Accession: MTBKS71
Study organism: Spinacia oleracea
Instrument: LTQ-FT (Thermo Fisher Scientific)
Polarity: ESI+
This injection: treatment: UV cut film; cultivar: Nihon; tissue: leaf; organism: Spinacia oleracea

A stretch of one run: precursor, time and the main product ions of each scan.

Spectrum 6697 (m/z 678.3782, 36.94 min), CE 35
(257.2474 7) / (262.9534 5) /
(303.3057 4) / (326.8532 7) /
(337.1599 14) / (344.3640 6) /
(354.4308 6) / (400.2847 9) /
(501.4077 11) / (527.0457 13) /
(537.5005 100) / (577.6741 6) /
(621.5989 6) / (635.4958 6)

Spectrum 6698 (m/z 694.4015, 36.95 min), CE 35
(243.2327 17) / (261.1938 27) /
(335.2814 18) / (353.1904 100) /
(497.2664 17) / (513.2732 5) /
(514.6054 38) / (659.2033 16)

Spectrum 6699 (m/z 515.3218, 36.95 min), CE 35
(275.0427 10) / (337.2471 10) /
(353.2689 25) / (369.6681 11) /
(371.1658 25) / (405.3428 55) /
(417.2219 14) / (419.4675 33) /
(423.3673 9) / (425.5002 24) /
(437.3250 50) / (443.1198 7) /
(461.1147 23) / (479.3175 86) /
(497.2754 100)

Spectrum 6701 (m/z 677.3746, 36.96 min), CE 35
(327.3688 31) / (520.0876 50) /
(601.1076 100)

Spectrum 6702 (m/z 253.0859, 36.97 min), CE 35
(151.1326 100) / (225.1626 17) /
(237.9949 12)

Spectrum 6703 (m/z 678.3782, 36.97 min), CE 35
(349.9465 14) / (370.1415 7) /
(437.3508 7) / (455.9945 10) /
(490.1880 6) / (498.6532 17) /
(537.2335 100) / (554.1103 4) /
(619.0383 5) / (643.3741 5)

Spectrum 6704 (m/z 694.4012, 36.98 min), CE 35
(243.2297 16) / (261.2279 25) /
(335.3124 19) / (353.2802 100) /
(497.1851 19) / (514.0513 9) /
(514.8961 28) / (659.2769 16)

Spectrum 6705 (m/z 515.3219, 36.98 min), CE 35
(175.1287 11) / (263.1634 15) /
(273.1436 7) / (277.0156 8) /
(323.0959 11) / (353.4250 8) /
(371.2128 39) / (382.8176 6) /
(395.4494 8) / (405.2161 7) /
(419.3342 37) / (437.1779 26) /
(443.3365 6) / (445.4444 25) /
(461.1870 31) / (479.4681 22) /
(487.0422 10) / (497.2725 100)

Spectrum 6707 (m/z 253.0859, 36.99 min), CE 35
(151.1127 100) / (152.1276 4) /
(197.1685 6) / (225.2734 14) /
(238.2126 14)

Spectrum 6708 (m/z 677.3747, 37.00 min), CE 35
(514.4614 61) / (586.3524 100)

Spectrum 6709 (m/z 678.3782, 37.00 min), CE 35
(242.9407 7) / (290.1260 9) /
(337.2504 5) / (413.1029 11) /
(438.0927 9) / (452.2002 4) /
(515.0319 7) / (532.9247 7) /
(537.2145 100) / (647.4268 23)

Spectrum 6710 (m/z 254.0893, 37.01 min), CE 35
(129.1532 11) / (151.1439 100) /
(152.0586 15) / (167.2127 5) /
(197.0974 7) / (225.1877 6) /
(238.1302 14)

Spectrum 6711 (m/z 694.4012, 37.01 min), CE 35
(243.3063 17) / (261.2004 25) /
(335.2432 33) / (353.2552 100) /
(479.2910 6) / (497.2217 11) /
(514.1902 20) / (514.9913 16) /
(659.1827 20)

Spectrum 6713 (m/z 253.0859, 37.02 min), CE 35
(103.1031 5) / (129.0865 10) /
(151.1186 100) / (197.1909 5) /
(225.0173 6) / (238.0216 7)

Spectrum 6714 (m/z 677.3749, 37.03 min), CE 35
(635.4461 100)

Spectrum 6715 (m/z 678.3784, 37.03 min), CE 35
(257.2678 5) / (466.2764 9) /
(498.4498 6) / (537.2911 100) /
(540.3278 7) / (598.2618 5) /
(611.3244 7) / (629.5009 5) /
(660.6825 5)

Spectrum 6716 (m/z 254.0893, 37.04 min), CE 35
(129.1669 13) / (151.0533 100) /
(152.1605 23) / (225.1551 5) /
(238.1080 14) / (239.1817 6)

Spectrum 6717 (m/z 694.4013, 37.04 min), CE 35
(261.3036 66) / (380.3209 45) /
(426.3448 100) / (432.9958 24) /
(498.4741 28) / (609.4401 28) /
(675.6959 41)

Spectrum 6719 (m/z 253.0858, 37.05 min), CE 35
(129.0981 15) / (151.0936 100) /
(197.2448 5) / (225.2711 16) /
(238.1348 23)

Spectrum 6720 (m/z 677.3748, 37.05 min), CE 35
(409.2973 100) / (528.5745 90) /
(617.2592 83)

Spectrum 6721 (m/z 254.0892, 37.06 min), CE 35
(129.1335 10) / (151.0333 100) /
(152.1724 8) / (197.1460 6) /
(225.1799 10) / (238.1061 14)

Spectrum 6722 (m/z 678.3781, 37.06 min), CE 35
(451.3276 4) / (492.3015 5) /
(498.3915 13) / (511.3516 5) /
(537.3975 100) / (552.2563 5) /
(562.4495 5) / (588.3204 6) /
(660.2563 8)

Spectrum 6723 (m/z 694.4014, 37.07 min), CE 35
(243.2431 23) / (261.2965 70) /
(335.3423 21) / (353.2420 67) /
(497.1519 63) / (515.0558 100) /
(635.7280 96)

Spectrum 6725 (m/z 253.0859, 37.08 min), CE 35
(128.8775 15) / (151.1377 100) /
(157.0446 7) / (185.2129 5) /
(197.0721 8) / (225.0602 8) /
(238.2151 15)

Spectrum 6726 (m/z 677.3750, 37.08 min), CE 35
(514.1910 36) / (610.9935 70) /
(641.3582 32) / (659.2084 22) /
(663.7485 100)

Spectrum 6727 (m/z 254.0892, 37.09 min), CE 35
(129.1548 10) / (151.0865 100) /
(152.0660 11) / (197.0547 4) /
(225.1446 8) / (238.0305 17)

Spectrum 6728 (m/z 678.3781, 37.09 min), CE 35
(241.0453 17) / (245.3047 9) /
(408.3167 8) / (436.8190 12) /
(516.6540 17) / (537.3591 100) /
(613.4782 36)

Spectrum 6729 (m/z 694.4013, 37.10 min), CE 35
(228.9186 12) / (243.1367 23) /
(263.2487 17) / (311.1765 14) /
(335.3500 64) / (343.3498 15) /
(345.4062 27) / (353.0903 100) /
(387.4304 12) / (483.2749 12) /
(497.4007 10) / (509.5299 33) /
(514.0085 28) / (514.8119 64) /
(562.4300 9) / (583.5977 27) /
(596.3336 8) / (660.6045 30) /
(673.2676 29) / (675.6766 17)

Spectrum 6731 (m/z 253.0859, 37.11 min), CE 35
(129.1542 11) / (151.1065 100) /
(179.1410 4) / (197.1498 5) /
(225.1091 14) / (238.0855 20) /
(239.1760 6)

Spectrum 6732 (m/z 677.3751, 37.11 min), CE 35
(285.1559 53) / (309.1970 38) /
(491.3306 32) / (504.2017 19) /
(633.9300 46) / (634.8203 42) /
(636.7615 40) / (645.0989 100) /
(658.9166 57) / (661.7597 46)

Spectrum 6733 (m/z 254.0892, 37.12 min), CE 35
(129.0344 9) / (151.0511 100) /
(152.0650 8) / (197.1689 5) /
(225.1460 8) / (238.1297 12)

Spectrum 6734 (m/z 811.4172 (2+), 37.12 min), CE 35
(666.0667 33) / (667.0091 6) /
(680.0574 100) / (680.8893 14) /
(722.6363 26) / (723.5496 5) /
(727.6628 7) / (728.3810 5) /
(736.2816 70) / (736.9281 90) /
(788.0626 22) / (789.0184 8) /
(793.0924 11) / (793.7862 5) /
(994.4172 7) / (1065.3760 10) /
(1066.3923 9) / (1164.4312 27) /
(1165.4434 24) / (1166.5641 4) /
(1221.4965 13) / (1222.5577 12)

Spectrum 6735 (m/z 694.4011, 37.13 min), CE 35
(243.2241 12) / (261.2272 36) /
(269.1606 5) / (279.1339 8) /
(335.3154 15) / (353.2054 100) /
(373.1426 7) / (416.1125 10) /
(441.1202 6) / (442.0388 7) /
(497.4120 22) / (514.7733 23) /
(574.1020 13) / (596.2178 34) /
(602.6842 6) / (659.2475 16) /
(676.2962 8)

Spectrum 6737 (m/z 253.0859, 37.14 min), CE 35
(129.1060 6) / (151.1371 100) /
(225.0820 10) / (238.0225 10)

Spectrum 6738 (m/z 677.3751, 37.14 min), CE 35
(246.9580 30) / (315.2917 32) /
(331.2236 16) / (385.2703 23) /
(538.3138 44) / (546.9627 34) /
(579.6350 43) / (598.8626 43) /
(644.6020 100) / (645.3553 14)

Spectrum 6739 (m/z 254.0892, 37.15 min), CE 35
(129.0896 12) / (151.0499 100) /
(152.1701 8) / (225.1732 9) /
(238.1255 15)

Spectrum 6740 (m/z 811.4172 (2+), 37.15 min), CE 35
(308.2558 5) / (665.7725 11) /
(666.5114 16) / (680.0562 69) /
(680.9831 13) / (722.6177 20) /
(723.3962 5) / (728.1036 7) /
(736.5534 100) / (737.4051 20) /
(788.0888 15) / (793.0157 6) /
(994.4853 4) / (1065.3666 9) /
(1066.3450 7) / (1164.5034 17) /
(1165.4624 14) / (1166.4215 5) /
(1221.4697 9) / (1222.4816 9)

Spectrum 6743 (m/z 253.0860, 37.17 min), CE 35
(151.0728 100) / (167.1690 4) /
(224.9955 9) / (238.0275 15) /
(239.0518 5)

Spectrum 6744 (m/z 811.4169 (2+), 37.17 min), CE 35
(666.0493 22) / (666.9435 4) /
(679.7331 31) / (680.4371 43) /
(722.5661 16) / (727.9949 5) /
(736.5301 100) / (737.4277 14) /
(788.0348 18) / (793.2083 8) /
(994.3560 4) / (1065.3807 9) /
(1066.4954 5) / (1164.4305 21) /
(1165.4258 14) / (1221.4875 11) /
(1222.4639 8)

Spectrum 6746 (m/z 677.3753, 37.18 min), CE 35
(339.2007 57) / (385.2719 34) /
(412.9374 16) / (452.2441 21) /
(465.9759 17) / (479.1737 56) /
(484.2076 45) / (496.1965 47) /
(505.2042 19) / (517.8605 100) /
(536.2631 85) / (561.9507 69) /
(574.2374 35) / (595.8582 45) /
(606.2141 39) / (617.0829 19) /
(623.4329 16) / (641.7851 20) /
(644.9682 47)

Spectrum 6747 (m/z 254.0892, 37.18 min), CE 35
(129.1221 8) / (151.0683 100) /
(152.1336 9) / (225.2092 7) /
(238.0728 16) / (239.1125 5)

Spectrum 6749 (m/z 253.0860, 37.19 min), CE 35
(129.0710 12) / (151.1166 100) /
(178.9988 5) / (197.0661 7) /
(225.2094 15) / (238.0350 14) /
(238.9741 6)

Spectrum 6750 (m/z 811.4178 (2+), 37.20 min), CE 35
(666.1310 23) / (666.9023 5) /
(680.0584 71) / (681.0611 13) /
(722.3412 12) / (723.0367 12) /
(727.6406 8) / (736.5629 100) /
(737.4754 16) / (788.1138 18) /
(793.0224 7) / (793.9401 6) /
(994.3420 5) / (1065.5009 10) /
(1066.4658 6) / (1164.4336 21) /
(1165.5238 16) / (1221.4911 11) /
(1222.4965 11)

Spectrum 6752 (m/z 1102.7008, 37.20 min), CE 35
(339.1512 9) / (392.3805 5) /
(485.2584 19) / (486.2707 22) /
(504.2027 5) / (514.2048 5) /
(607.2356 6) / (608.3185 11) /
(647.2621 22) / (648.3493 34) /
(665.2336 81) / (666.2466 100) /
(746.5867 5) / (835.2943 10) /
(892.6000 7) / (893.4597 9) /
(971.4243 5) / (989.5743 7) /
(1044.4397 32) / (1074.4492 7) /
(1083.8224 6) / (1084.5109 35)

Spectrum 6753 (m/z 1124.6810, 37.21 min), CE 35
(864.4501 5) / (995.5328 10) /
(1038.6044 7) / (1065.6907 45) /
(1066.5569 100) / (1067.6018 7) /
(1105.6810 7) / (1106.5962 27)

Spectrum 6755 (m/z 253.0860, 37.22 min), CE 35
(129.0882 10) / (151.1741 100) /
(197.1045 5) / (225.1284 9) /
(238.1981 20) / (239.2480 4)

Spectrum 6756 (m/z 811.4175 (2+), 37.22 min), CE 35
(666.0391 19) / (666.8141 8) /
(680.0389 71) / (680.9331 15) /
(722.6870 13) / (727.8672 8) /
(736.5887 100) / (737.4830 17) /
(788.1420 13) / (788.9924 4) /
(793.1544 6) / (794.0403 6) /
(994.3885 5) / (1065.4254 6) /
(1066.3530 6) / (1164.5035 18) /
(1165.4703 15) / (1166.4531 5) /
(1221.4678 7) / (1222.5107 10) /
(1223.5814 4)

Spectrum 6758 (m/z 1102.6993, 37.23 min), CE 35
(339.1323 10) / (391.2744 7) /
(485.2822 15) / (486.2419 21) /
(504.2231 5) / (607.3492 10) /
(608.2661 11) / (633.2020 6) /
(647.2050 17) / (648.2742 29) /
(665.2396 77) / (666.3003 100) /
(892.4043 6) / (893.3646 6) /
(971.5557 6) / (1043.4026 6) /
(1044.4844 23) / (1083.9502 10) /
(1084.6687 35)

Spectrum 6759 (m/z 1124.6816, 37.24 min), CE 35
(994.5320 7) / (995.5363 9) /
(1038.5674 6) / (1065.5217 70) /
(1066.5562 100) / (1067.4814 6) /
(1105.5752 16) / (1106.5537 28)

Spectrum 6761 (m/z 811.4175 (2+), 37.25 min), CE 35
(666.1174 20) / (666.9385 5) /
(680.0620 66) / (680.9848 12) /
(722.6203 17) / (723.4528 4) /
(728.0705 7) / (736.5723 100) /
(737.4439 15) / (787.7671 6) /
(788.4899 10) / (793.3226 4) /
(1065.3928 9) / (1066.4509 6) /
(1164.4299 21) / (1165.4312 15) /
(1221.4985 10) / (1222.4794 9)

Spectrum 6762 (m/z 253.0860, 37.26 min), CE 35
(151.0819 100) / (197.2123 5) /
(225.1586 9) / (238.0947 13) /
(239.0803 5)

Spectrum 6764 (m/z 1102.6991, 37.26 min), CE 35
(339.2900 5) / (485.3227 15) /
(486.2671 20) / (487.2373 6) /
(504.2297 6) / (536.3404 4) /
(607.3002 10) / (608.2856 14) /
(647.2277 29) / (648.2429 30) /
(665.2834 72) / (666.3074 100) /
(745.1265 5) / (834.4778 4) /
(875.3176 4) / (892.2882 8) /
(893.3265 6) / (989.3552 4) /
(1043.3057 4) / (1044.3030 28) /
(1083.6016 6) / (1084.5861 37)

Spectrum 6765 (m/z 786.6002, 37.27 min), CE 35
(288.2906 27) / (330.9598 10) /
(349.0515 14) / (396.3193 8) /
(476.3592 50) / (503.0127 31) /
(504.3354 100) / (505.4665 11) /
(510.3306 11) / (513.4628 20) /
(521.3674 8) / (522.6379 31) /
(549.0402 11) / (557.9631 10) /
(570.8085 13) / (601.1395 16) /
(610.2405 13) / (644.6437 22) /
(645.3289 21) / (659.1609 16) /
(726.1183 7) / (767.6414 18)

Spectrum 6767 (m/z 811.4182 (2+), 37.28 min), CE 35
(308.2676 7) / (666.0889 43) /
(666.9514 6) / (679.8284 60) /
(680.4583 66) / (722.6301 26) /
(728.1355 7) / (736.3375 88) /
(736.9821 100) / (737.9488 5) /
(788.0447 25) / (793.0690 12) /
(793.7752 7) / (994.4282 6) /
(1065.4033 15) / (1066.3939 9) /
(1164.4514 37) / (1165.4559 25) /
(1166.4958 8) / (1221.4675 17) /
(1222.5449 15) / (1223.5654 6)

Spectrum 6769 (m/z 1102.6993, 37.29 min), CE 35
(339.2287 11) / (372.2794 6) /
(391.1999 6) / (485.2763 29) /
(486.1948 27) / (487.2485 7) /
(504.3889 10) / (607.2087 16) /
(608.2250 7) / (632.3062 5) /
(647.1766 34) / (648.2487 25) /
(665.2000 99) / (666.2812 100) /
(746.2185 6) / (892.6415 10) /
(971.5095 8) / (989.4694 8) /
(1043.3357 7) / (1044.3234 26) /
(1083.7596 19) / (1084.6914 37)

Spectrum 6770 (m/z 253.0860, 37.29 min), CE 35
(129.1728 8) / (151.1395 100) /
(197.1996 10) / (225.2332 9) /
(238.1746 19)

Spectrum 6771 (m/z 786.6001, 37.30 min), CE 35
(317.2266 5) / (413.8576 14) /
(444.3093 6) / (448.0168 20) /
(499.6094 10) / (502.5365 34) /
(503.3494 17) / (504.2158 80) /
(505.3134 15) / (505.9235 5) /
(522.1115 100) / (522.7418 15) /
(524.2495 17) / (601.5005 6) /
(602.8255 16) / (603.4785 12) /
(644.6194 7) / (645.3790 8) /
(679.9793 17) / (742.2953 23) /
(768.4205 9) / (771.3461 18)

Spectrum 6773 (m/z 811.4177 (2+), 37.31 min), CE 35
(665.8348 12) / (666.5972 15) /
(679.7530 32) / (680.4744 48) /
(722.6694 14) / (723.5099 5) /
(728.0665 8) / (736.5656 100) /
(737.4476 15) / (788.0684 16) /
(793.0150 8) / (793.8948 5) /
(994.3518 6) / (995.3706 4) /
(1065.4219 9) / (1066.4058 6) /
(1164.4502 18) / (1165.4290 14) /
(1166.4807 4) / (1221.4702 9) /
(1222.4934 8)

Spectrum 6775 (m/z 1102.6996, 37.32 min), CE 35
(339.1703 11) / (372.3683 4) /
(485.4773 17) / (486.3019 21) /
(487.2817 6) / (504.2036 6) /
(607.2439 9) / (608.2490 8) /
(633.3524 4) / (647.2159 20) /
(648.3270 20) / (665.1965 72) /
(666.2905 100) / (746.1776 4) /
(892.4182 8) / (893.4836 8) /
(971.4606 6) / (1044.4318 26) /
(1083.9343 12) / (1084.5579 30)

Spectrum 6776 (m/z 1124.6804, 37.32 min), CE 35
(995.5776 7) / (1038.5698 6) /
(1065.6294 16) / (1066.5747 100) /
(1067.6196 9) / (1105.9597 6) /
(1106.5696 22)
